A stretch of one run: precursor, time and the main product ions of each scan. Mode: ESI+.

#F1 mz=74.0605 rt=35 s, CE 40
56.0500 52 / 56.9655 1 / 57.0340 27 / 57.0617 2 / 71.0291 2 / 74.0604 100

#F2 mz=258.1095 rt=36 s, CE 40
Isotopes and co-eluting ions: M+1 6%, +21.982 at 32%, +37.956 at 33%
60.0812 8 / 86.0967 16 / 98.9842 3 / 104.1070 100 / 105.1108 4 / 124.9996 23 / 184.0728 12 / 258.1091 39

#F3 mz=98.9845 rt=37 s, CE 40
80.9739 2 / 81.0701 1 / 98.9843 100

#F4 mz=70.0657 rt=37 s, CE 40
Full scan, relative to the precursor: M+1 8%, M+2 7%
56.0263 1 / 56.9653 1 / 68.0498 2 / 70.0655 100

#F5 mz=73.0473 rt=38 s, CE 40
53.0390 4 / 55.0548 100 / 56.0499 30 / 56.0580 75 / 57.0340 19 / 57.0580 10 / 58.0610 13 / 61.0109 19 / 71.0295 4 / 73.0473 77

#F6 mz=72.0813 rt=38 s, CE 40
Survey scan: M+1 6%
53.0391 5 / 55.0547 100 / 56.0500 4 / 56.0581 4 / 57.0578 26 / 72.0812 77

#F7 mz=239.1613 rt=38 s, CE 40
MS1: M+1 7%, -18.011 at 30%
126.0418 4 / 180.9029 11 / 183.1870 5 / 239.1610 100

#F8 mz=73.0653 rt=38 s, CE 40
53.0391 4 / 55.0185 4 / 55.0548 100 / 56.0501 24 / 56.0582 53 / 57.0340 14 / 58.0613 8 / 61.0109 22 / 62.9902 5 / 73.0653 43

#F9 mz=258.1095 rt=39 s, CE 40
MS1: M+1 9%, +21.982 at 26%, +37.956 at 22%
60.0813 8 / 86.0968 16 / 98.9843 3 / 104.1070 100 / 105.1108 4 / 124.9996 24 / 184.0730 13 / 258.1086 39

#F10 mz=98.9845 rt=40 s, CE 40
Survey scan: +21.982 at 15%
79.0546 1 / 80.9739 2 / 81.0704 2 / 98.9843 100

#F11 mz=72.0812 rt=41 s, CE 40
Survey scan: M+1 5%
53.0391 5 / 55.0547 100 / 56.0501 5 / 56.0581 4 / 57.0578 29 / 72.0812 84

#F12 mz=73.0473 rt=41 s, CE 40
53.0391 4 / 55.0548 100 / 56.0501 10 / 56.0581 74 / 57.0342 7 / 57.0582 9 / 58.0611 12 / 61.0109 14 / 62.9902 5 / 73.0473 62

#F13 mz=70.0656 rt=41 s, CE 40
53.0027 1 / 56.0261 1 / 56.9654 1 / 68.0499 2 / 70.0655 100

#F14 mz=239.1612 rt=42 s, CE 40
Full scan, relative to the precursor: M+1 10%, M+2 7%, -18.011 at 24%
73.0471 6 / 103.9297 5 / 239.1608 100

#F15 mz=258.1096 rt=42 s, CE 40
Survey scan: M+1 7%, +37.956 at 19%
60.0811 8 / 86.0968 17 / 98.9836 2 / 104.1071 100 / 105.1099 4 / 123.0546 2 / 124.9995 24 / 137.0451 2 / 184.0736 11 / 258.1086 35

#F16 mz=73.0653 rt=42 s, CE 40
53.0390 5 / 54.0424 4 / 55.0547 100 / 56.0581 90 / 57.0338 6 / 57.0579 9 / 58.0610 16 / 61.0109 16 / 62.9899 4 / 73.0652 38

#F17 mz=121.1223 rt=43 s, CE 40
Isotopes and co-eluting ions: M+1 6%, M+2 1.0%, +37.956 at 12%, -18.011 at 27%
58.9956 58 / 65.0394 54 / 76.0222 79 / 81.0453 35 / 91.0550 60 / 93.0334 29 / 93.0584 29 / 93.0703 100 / 103.0550 73 / 105.0695 35

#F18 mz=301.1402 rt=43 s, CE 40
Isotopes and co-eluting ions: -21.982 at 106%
70.0656 29 / 138.9650 7 / 156.9752 15 / 180.9018 6 / 182.9905 36 / 183.9941 6 / 210.9850 11 / 214.8058 8 / 228.9957 26 / 301.1385 100

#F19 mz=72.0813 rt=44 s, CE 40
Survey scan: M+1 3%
53.0391 4 / 55.0547 100 / 56.0500 4 / 56.0581 3 / 57.0578 26 / 72.0812 74

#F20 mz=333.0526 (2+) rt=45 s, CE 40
80.0496 4 / 97.0285 21 / 123.0551 34 / 124.0391 78 / 125.0423 5 / 136.0614 100 / 137.0637 6 / 232.0820 6 / 348.0686 5 / 428.0343 13

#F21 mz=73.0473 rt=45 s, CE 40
55.0184 5 / 55.0547 100 / 56.0500 14 / 56.0582 32 / 57.0341 8 / 58.0419 4 / 58.0613 5 / 61.0110 19 / 62.9902 6 / 73.0472 82

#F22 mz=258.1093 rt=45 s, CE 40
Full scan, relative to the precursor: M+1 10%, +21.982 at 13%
60.0813 8 / 70.0653 5 / 86.0967 15 / 104.1071 100 / 105.1101 5 / 123.0550 8 / 124.9999 22 / 137.0456 6 / 184.0735 10 / 258.1094 35

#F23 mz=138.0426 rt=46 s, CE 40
69.0339 10 / 94.0405 14 / 95.0444 48 / 110.0343 25 / 111.0386 87 / 120.0383 100

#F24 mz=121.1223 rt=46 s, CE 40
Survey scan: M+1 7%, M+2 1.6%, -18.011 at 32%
56.9654 38 / 58.9953 68 / 65.0393 41 / 76.0218 87 / 79.0546 41 / 91.0549 73 / 93.0697 100 / 103.0545 79

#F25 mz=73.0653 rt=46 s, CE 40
53.0392 5 / 55.0182 6 / 55.0548 100 / 56.0505 14 / 56.0580 31 / 57.0340 7 / 58.0613 5 / 61.0108 19 / 62.9902 6 / 73.0651 43

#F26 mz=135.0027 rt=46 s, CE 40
63.0070 11 / 79.0548 5 / 85.0285 3 / 89.0226 14 / 91.0545 100 / 107.0483 7 / 109.0653 3 / 118.0654 5 / 119.0494 43 / 131.0195 5

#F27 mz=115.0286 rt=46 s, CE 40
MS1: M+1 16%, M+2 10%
70.0656 100

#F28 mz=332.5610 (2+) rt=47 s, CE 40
70.0659 4 / 80.0501 4 / 97.0286 18 / 123.0553 62 / 124.0390 48 / 136.0614 100 / 137.0637 4 / 232.0821 7 / 303.0496 5 / 428.0345 12

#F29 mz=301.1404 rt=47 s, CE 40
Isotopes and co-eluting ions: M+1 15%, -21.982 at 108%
70.0652 22 / 138.9638 6 / 156.9770 5 / 182.9896 9 / 210.9862 8 / 212.9505 10 / 228.9934 8 / 264.2701 5 / 301.1397 100

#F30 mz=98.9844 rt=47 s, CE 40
55.0547 1 / 56.9653 1 / 79.0545 1 / 80.9738 1 / 81.0702 2 / 98.9843 100

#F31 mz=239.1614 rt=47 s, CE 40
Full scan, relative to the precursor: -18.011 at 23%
71.0083 7 / 84.9594 11 / 97.0286 7 / 130.9543 6 / 142.0351 6 / 193.0033 12 / 220.9991 21 / 239.1615 100

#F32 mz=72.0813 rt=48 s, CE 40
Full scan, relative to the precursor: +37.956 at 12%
53.0392 4 / 55.0547 100 / 56.0500 3 / 56.0577 3 / 57.0578 23 / 61.0111 3 / 72.0812 69

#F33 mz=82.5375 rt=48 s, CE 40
53.0027 4 / 53.0394 2 / 55.0547 89 / 62.0243 40 / 63.0231 4 / 71.0295 100 / 72.0281 11 / 80.0345 4 / 80.0576 3

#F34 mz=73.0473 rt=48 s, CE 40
53.0392 4 / 55.0182 4 / 55.0547 100 / 56.0503 14 / 56.0580 22 / 57.0342 6 / 61.0108 17 / 62.9901 6 / 71.0296 8 / 73.0473 82

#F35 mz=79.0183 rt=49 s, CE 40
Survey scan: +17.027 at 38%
51.0235 7 / 53.0029 11 / 53.0391 83 / 56.9654 100 / 61.0112 13 / 63.9982 31 / 67.5099 11 / 77.0391 15 / 79.0210 49

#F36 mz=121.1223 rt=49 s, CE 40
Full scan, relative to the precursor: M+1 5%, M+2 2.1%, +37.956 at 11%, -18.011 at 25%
56.9656 35 / 76.0224 39 / 77.0395 42 / 91.0545 100 / 93.0703 99 / 95.0490 40 / 98.0224 34 / 103.0544 92 / 105.0699 36 / 107.0268 37

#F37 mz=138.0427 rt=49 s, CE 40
94.0406 21 / 95.0443 47 / 110.0351 28 / 111.0385 93 / 120.0384 100

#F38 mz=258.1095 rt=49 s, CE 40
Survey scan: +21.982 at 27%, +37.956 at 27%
60.0813 7 / 84.0441 4 / 86.0966 17 / 104.1070 100 / 105.1102 5 / 123.0551 17 / 124.9996 23 / 137.0460 13 / 184.0730 14 / 258.1090 41

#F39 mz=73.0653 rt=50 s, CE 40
53.0391 4 / 55.0182 6 / 55.0547 100 / 56.0501 14 / 56.0582 16 / 57.0340 6 / 61.0110 18 / 62.9902 5 / 71.0295 10 / 73.0651 42

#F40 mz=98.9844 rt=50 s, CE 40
55.0548 1 / 56.9653 1 / 79.0543 1 / 80.9735 2 / 81.0700 2 / 98.9843 100

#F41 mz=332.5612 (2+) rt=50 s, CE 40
70.0654 4 / 97.0287 18 / 123.0552 85 / 124.0390 24 / 124.0586 5 / 136.0616 100 / 137.0638 5 / 232.0826 6 / 348.0703 5 / 428.0386 13

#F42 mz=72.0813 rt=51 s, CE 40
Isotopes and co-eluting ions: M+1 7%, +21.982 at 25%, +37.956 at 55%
53.0392 3 / 55.0548 100 / 56.0501 3 / 56.0581 2 / 57.0578 19 / 61.0108 4 / 72.0812 65

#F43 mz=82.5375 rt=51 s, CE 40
55.0547 59 / 62.0243 39 / 63.0229 4 / 71.0295 100 / 72.0282 13 / 80.0343 3 / 80.0579 2

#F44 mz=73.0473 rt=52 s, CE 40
53.0391 5 / 55.0186 6 / 55.0548 100 / 56.0500 14 / 56.0580 14 / 57.0340 8 / 61.0110 16 / 62.9902 5 / 71.0294 14 / 73.0473 78

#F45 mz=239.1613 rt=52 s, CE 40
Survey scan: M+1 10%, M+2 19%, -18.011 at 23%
70.0650 7 / 84.0456 7 / 84.9597 18 / 156.9740 10 / 166.1412 8 / 170.0280 9 / 193.0027 41 / 211.0260 11 / 220.9978 39 / 239.1609 100

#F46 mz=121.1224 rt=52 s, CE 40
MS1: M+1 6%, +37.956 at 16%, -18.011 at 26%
58.9953 33 / 65.0388 56 / 76.0221 49 / 91.0538 57 / 93.0700 100 / 95.0491 44 / 98.0218 68 / 103.0543 88 / 107.0271 65 / 107.0737 28

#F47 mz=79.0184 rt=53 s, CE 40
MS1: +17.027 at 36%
53.0028 16 / 53.0392 100 / 56.9653 98 / 58.4668 7 / 61.0110 24 / 63.9983 34 / 64.9918 8 / 67.5107 9 / 77.0391 17 / 79.0214 59

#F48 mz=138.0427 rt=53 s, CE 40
94.0405 18 / 95.0444 44 / 110.0350 30 / 111.0386 87 / 120.0383 100

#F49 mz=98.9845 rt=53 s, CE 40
56.9652 1 / 79.0547 1 / 80.9739 2 / 81.0705 2 / 82.0150 1 / 98.9844 100

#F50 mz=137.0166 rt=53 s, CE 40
82.0404 10 / 94.0402 59 / 110.0349 100 / 119.0352 91

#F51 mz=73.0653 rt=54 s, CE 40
53.0392 4 / 55.0548 100 / 56.0501 19 / 56.0579 17 / 57.0341 9 / 61.0110 19 / 62.0244 8 / 62.9901 7 / 71.0295 19 / 73.0652 45

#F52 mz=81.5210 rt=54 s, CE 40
53.0029 2 / 53.0392 12 / 56.9653 26 / 62.0243 39 / 65.0388 2 / 66.0472 3 / 71.0296 100 / 79.0546 36

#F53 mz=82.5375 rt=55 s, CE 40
55.0548 37 / 62.0243 39 / 63.0233 4 / 71.0295 100 / 72.0282 14 / 80.0350 4

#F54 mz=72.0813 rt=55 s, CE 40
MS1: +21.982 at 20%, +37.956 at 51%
53.0390 5 / 55.0547 100 / 56.0501 2 / 56.0579 3 / 57.0579 17 / 61.0109 6 / 72.0812 62

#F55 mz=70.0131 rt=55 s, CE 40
53.0027 16 / 56.9652 100 / 68.0498 32

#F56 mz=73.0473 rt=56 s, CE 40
53.0390 5 / 55.0182 5 / 55.0548 100 / 56.0501 16 / 56.0578 12 / 57.0341 12 / 61.0111 18 / 62.0241 6 / 71.0294 19 / 73.0473 75

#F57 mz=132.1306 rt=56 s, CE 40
69.0704 7 / 86.0967 100 / 87.1004 8 / 90.0550 2

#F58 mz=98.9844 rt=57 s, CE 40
56.9653 1 / 79.0548 1 / 80.9740 1 / 81.0701 2 / 82.0143 1 / 98.9843 100

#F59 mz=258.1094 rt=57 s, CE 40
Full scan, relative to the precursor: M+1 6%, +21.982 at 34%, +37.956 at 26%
60.0814 7 / 70.0657 5 / 84.0448 3 / 84.0809 2 / 86.0968 16 / 104.1071 100 / 105.1111 4 / 124.9998 23 / 184.0719 13 / 258.1086 35

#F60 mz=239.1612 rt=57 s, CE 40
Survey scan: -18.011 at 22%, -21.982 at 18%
58.0203 7 / 84.9600 12 / 136.0754 10 / 193.0033 11 / 211.0311 20 / 221.0093 9 / 229.0413 15 / 239.1604 100

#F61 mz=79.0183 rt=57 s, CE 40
53.0028 15 / 53.0392 92 / 53.1269 10 / 56.9654 100 / 58.5053 8 / 61.0112 23 / 63.9983 38 / 77.0389 14 / 79.0217 51

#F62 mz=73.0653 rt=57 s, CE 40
55.0183 5 / 55.0547 100 / 56.0502 14 / 56.0578 11 / 57.0339 6 / 61.0108 19 / 62.0244 7 / 62.9905 5 / 71.0296 18 / 73.0651 37

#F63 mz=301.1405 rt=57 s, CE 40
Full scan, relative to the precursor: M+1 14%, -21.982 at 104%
70.0652 48 / 156.9737 7 / 180.9016 6 / 187.1091 6 / 205.8074 6 / 259.0175 9 / 301.1394 100

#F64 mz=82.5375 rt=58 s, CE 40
55.0547 35 / 62.0243 42 / 63.0232 4 / 71.0295 100 / 72.0283 13 / 80.0348 6

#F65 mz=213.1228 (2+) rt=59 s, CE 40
70.0655 100 / 71.0690 3 / 87.4498 2 / 116.0704 18 / 127.0867 3 / 136.9315 3 / 154.9382 3 / 175.1205 4 / 213.1231 35 / 272.1707 3

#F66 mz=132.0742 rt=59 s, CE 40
69.0703 8 / 86.0967 100 / 87.1003 7

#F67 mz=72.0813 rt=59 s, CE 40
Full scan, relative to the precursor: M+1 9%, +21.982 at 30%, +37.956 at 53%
53.0391 4 / 55.0185 2 / 55.0547 100 / 56.0501 2 / 57.0578 18 / 61.0109 6 / 72.0812 64

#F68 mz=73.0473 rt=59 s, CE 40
55.0184 6 / 55.0548 100 / 56.0501 13 / 56.0579 11 / 57.0340 8 / 61.0109 16 / 62.0244 7 / 62.9901 5 / 71.0295 18 / 73.0473 75

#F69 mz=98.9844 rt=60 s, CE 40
56.9654 1 / 79.0547 1 / 80.9737 1 / 81.0703 2 / 98.9843 100

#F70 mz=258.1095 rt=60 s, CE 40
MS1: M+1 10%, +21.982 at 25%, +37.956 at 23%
60.0812 8 / 86.0967 16 / 98.9836 3 / 104.1070 100 / 105.1097 4 / 124.9997 23 / 184.0731 12 / 258.1091 37

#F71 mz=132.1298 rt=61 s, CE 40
69.0703 7 / 86.0967 100 / 87.1004 8

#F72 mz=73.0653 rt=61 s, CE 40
55.0548 100 / 56.0502 15 / 56.0579 8 / 57.0340 7 / 58.0420 4 / 61.0110 16 / 62.0244 6 / 62.9902 5 / 71.0293 15 / 73.0652 38

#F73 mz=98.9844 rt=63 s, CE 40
56.9652 1 / 80.9742 2 / 81.0701 2 / 98.9843 100

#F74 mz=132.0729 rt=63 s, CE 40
69.0704 6 / 86.0967 100 / 87.1004 7

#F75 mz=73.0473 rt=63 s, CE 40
55.0184 6 / 55.0547 100 / 56.0500 14 / 56.0581 9 / 57.0339 8 / 58.0418 5 / 61.0109 18 / 62.0242 5 / 71.0293 13 / 73.0472 77

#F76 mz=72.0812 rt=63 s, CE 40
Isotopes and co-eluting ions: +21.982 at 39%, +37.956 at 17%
53.0391 4 / 55.0183 3 / 55.0547 100 / 56.0501 2 / 56.0581 3 / 57.0578 19 / 61.0108 7 / 62.9901 2 / 72.0812 59

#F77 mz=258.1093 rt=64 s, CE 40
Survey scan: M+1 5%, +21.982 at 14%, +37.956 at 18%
56.0498 2 / 60.0812 8 / 86.0966 17 / 98.9842 2 / 104.1070 100 / 105.1103 4 / 124.9996 23 / 184.0732 13 / 212.0545 3 / 258.1093 38

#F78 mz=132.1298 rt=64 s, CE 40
69.0703 6 / 86.0967 100 / 87.1003 7

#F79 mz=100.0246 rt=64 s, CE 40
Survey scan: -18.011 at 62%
55.0547 100 / 56.0501 31 / 56.9653 34 / 58.0294 28 / 58.9539 35 / 59.0496 33 / 83.0495 26 / 83.0855 35 / 100.0233 61

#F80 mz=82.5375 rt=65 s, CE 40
53.0392 2 / 55.0548 40 / 62.0243 35 / 63.0229 3 / 71.0295 100 / 72.0281 10 / 80.0343 3

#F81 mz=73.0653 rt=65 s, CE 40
53.0391 4 / 55.0185 5 / 55.0548 100 / 56.0503 13 / 56.0579 10 / 57.0341 7 / 61.0110 16 / 62.9904 5 / 71.0294 19 / 73.0651 42

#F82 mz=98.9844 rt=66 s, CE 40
55.0548 1 / 79.0549 1 / 80.9740 1 / 81.0701 2 / 98.9843 100

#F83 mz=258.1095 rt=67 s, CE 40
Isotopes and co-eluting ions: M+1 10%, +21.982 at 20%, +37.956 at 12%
60.0810 7 / 71.0732 3 / 86.0967 17 / 104.1071 100 / 104.1306 2 / 105.1098 5 / 124.9996 24 / 184.0731 12 / 258.1091 37

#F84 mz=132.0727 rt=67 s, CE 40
69.0703 5 / 86.0967 100 / 87.1003 8

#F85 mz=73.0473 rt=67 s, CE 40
53.0391 5 / 55.0185 5 / 55.0547 100 / 56.0501 11 / 56.0581 9 / 57.0340 7 / 61.0108 15 / 62.9905 5 / 71.0295 15 / 73.0473 76

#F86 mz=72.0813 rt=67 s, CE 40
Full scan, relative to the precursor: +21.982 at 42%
53.0392 5 / 55.0183 4 / 55.0548 100 / 56.0500 2 / 57.0579 16 / 58.0419 2 / 61.0111 6 / 72.0812 57

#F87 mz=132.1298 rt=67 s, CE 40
69.0704 3 / 86.0967 100 / 87.1003 8

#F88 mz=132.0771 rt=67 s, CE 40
69.0703 4 / 86.0967 100 / 87.1004 7

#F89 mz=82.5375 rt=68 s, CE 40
53.0391 2 / 55.0548 46 / 62.0244 39 / 63.0232 5 / 71.0295 100 / 72.0283 10 / 80.0349 4

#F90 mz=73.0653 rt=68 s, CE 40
53.0393 5 / 55.0184 6 / 55.0548 100 / 56.0500 9 / 56.0582 8 / 57.0340 5 / 61.0109 15 / 62.9901 5 / 71.0294 14 / 73.0653 40

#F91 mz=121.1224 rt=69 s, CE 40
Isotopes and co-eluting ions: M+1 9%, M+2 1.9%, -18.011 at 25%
65.0389 62 / 76.0218 30 / 77.0389 29 / 79.0544 41 / 91.0543 41 / 93.0699 100 / 95.0496 27 / 103.0542 54 / 104.0578 74 / 105.0694 45

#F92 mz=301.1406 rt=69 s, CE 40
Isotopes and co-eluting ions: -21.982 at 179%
52.9069 7 / 56.9656 10 / 70.0659 12 / 156.9754 8 / 180.9032 11 / 258.9438 8 / 301.1409 100

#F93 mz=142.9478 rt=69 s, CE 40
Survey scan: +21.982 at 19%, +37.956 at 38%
52.7885 85 / 59.5265 62 / 75.3975 63 / 98.0962 100 / 106.4712 75 / 106.8137 73

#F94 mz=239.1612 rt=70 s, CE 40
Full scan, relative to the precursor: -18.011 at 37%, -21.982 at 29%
54.8925 9 / 136.0762 25 / 184.8922 10 / 215.0360 17 / 215.0798 12 / 239.1615 100

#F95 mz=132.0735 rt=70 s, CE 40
86.0967 100 / 87.1004 7

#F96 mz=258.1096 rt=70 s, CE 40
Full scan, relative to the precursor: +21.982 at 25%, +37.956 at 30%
60.0811 9 / 86.0969 15 / 98.9848 2 / 104.1071 100 / 105.1106 2 / 124.9999 25 / 184.0739 11 / 212.0532 3 / 258.1093 42

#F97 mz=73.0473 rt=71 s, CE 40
55.0183 5 / 55.0548 100 / 56.0500 11 / 56.0578 8 / 57.0341 5 / 61.0110 15 / 62.0243 4 / 62.9902 6 / 71.0297 9 / 73.0472 71

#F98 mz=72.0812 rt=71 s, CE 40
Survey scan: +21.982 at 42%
53.0392 3 / 55.0183 3 / 55.0547 100 / 56.0501 2 / 57.0578 15 / 61.0109 8 / 72.0812 53

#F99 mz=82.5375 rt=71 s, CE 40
53.0028 3 / 53.0391 2 / 55.0548 54 / 62.0243 40 / 63.0233 4 / 71.0296 100 / 72.0282 10 / 80.0347 4 / 80.0579 3

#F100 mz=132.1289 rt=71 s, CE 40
86.0967 100 / 87.1004 8

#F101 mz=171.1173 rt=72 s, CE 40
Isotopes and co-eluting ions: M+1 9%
70.9803 4 / 87.9942 4 / 88.9910 4 / 100.0761 5 / 106.0052 3 / 107.0802 4 / 124.1059 17 / 125.1121 100 / 126.1154 9 / 171.1170 6

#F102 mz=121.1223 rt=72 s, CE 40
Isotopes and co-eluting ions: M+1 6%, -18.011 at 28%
65.0392 39 / 76.0221 49 / 79.0546 49 / 91.0550 42 / 93.0701 89 / 95.0492 50 / 103.0552 51 / 104.0581 100 / 105.0704 45

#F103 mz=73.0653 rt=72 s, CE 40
53.0392 6 / 55.0184 5 / 55.0548 100 / 56.0499 9 / 56.0580 10 / 57.0341 6 / 61.0109 14 / 62.9902 5 / 71.0296 11 / 73.0652 45

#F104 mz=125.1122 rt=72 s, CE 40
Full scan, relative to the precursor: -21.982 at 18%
84.9600 35 / 95.0782 4 / 97.0950 5 / 98.1014 3 / 105.0676 3 / 106.0728 15 / 107.0789 15 / 108.0446 3 / 108.0849 3 / 125.1121 100

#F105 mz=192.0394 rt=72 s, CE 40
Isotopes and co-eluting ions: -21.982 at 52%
57.8441 71 / 136.0615 100

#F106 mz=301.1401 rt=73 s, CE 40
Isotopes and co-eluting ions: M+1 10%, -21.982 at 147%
70.0656 7 / 180.9035 8 / 301.1389 100

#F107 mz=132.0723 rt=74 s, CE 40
86.0967 100 / 87.1003 8

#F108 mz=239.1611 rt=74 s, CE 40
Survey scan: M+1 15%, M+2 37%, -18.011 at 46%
73.0471 7 / 129.1017 11 / 136.0756 20 / 180.9033 8 / 199.8478 7 / 239.1609 100

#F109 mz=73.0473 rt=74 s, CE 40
53.0390 4 / 55.0182 4 / 55.0547 100 / 56.0500 7 / 56.0581 7 / 57.0339 6 / 61.0110 16 / 62.9903 4 / 71.0296 10 / 73.0473 68

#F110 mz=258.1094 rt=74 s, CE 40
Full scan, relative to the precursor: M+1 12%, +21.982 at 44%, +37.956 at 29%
60.0814 6 / 70.0652 3 / 86.0967 17 / 98.9840 2 / 104.1071 100 / 105.1107 2 / 124.9999 25 / 184.0733 12 / 258.1094 38

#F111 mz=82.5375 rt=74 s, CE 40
55.0548 50 / 62.0243 40 / 63.0234 4 / 71.0295 100 / 72.0280 13 / 80.0348 3

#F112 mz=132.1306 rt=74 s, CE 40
86.0967 100 / 87.1004 7

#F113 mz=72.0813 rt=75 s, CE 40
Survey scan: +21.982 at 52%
53.0390 4 / 55.0183 2 / 55.0547 100 / 56.0500 2 / 57.0578 13 / 58.0420 2 / 61.0108 7 / 62.9902 3 / 72.0812 55

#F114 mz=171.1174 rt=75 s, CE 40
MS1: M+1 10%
69.9833 2 / 87.9942 2 / 88.9905 2 / 100.0756 3 / 106.0733 2 / 107.0790 3 / 124.1058 17 / 125.1120 100 / 126.1152 8 / 171.1171 5

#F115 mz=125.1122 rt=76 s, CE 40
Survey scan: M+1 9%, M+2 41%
84.9600 19 / 97.0953 5 / 98.1011 2 / 102.9699 2 / 105.0669 4 / 106.0728 17 / 107.0791 14 / 108.0446 2 / 108.0843 3 / 125.1120 100

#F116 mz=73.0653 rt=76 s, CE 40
53.0390 4 / 55.0184 5 / 55.0548 100 / 56.0501 11 / 56.0582 6 / 57.0341 6 / 61.0109 17 / 62.9902 6 / 71.0294 9 / 73.0652 42

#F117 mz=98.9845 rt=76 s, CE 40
55.0548 1 / 79.0545 1 / 80.9738 1 / 81.0702 2 / 98.9843 100

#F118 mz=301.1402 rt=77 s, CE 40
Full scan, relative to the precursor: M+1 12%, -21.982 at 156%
70.0656 11 / 180.9036 9 / 296.8203 7 / 301.1385 100

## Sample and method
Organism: Homo sapiens
Instrument: Thermo Orbitrap Exploris 120
Preparation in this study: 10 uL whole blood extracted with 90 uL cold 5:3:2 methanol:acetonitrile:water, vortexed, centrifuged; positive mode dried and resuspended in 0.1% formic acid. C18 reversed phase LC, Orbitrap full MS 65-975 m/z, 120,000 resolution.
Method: positive ion mode, C18
Material: whole blood
Run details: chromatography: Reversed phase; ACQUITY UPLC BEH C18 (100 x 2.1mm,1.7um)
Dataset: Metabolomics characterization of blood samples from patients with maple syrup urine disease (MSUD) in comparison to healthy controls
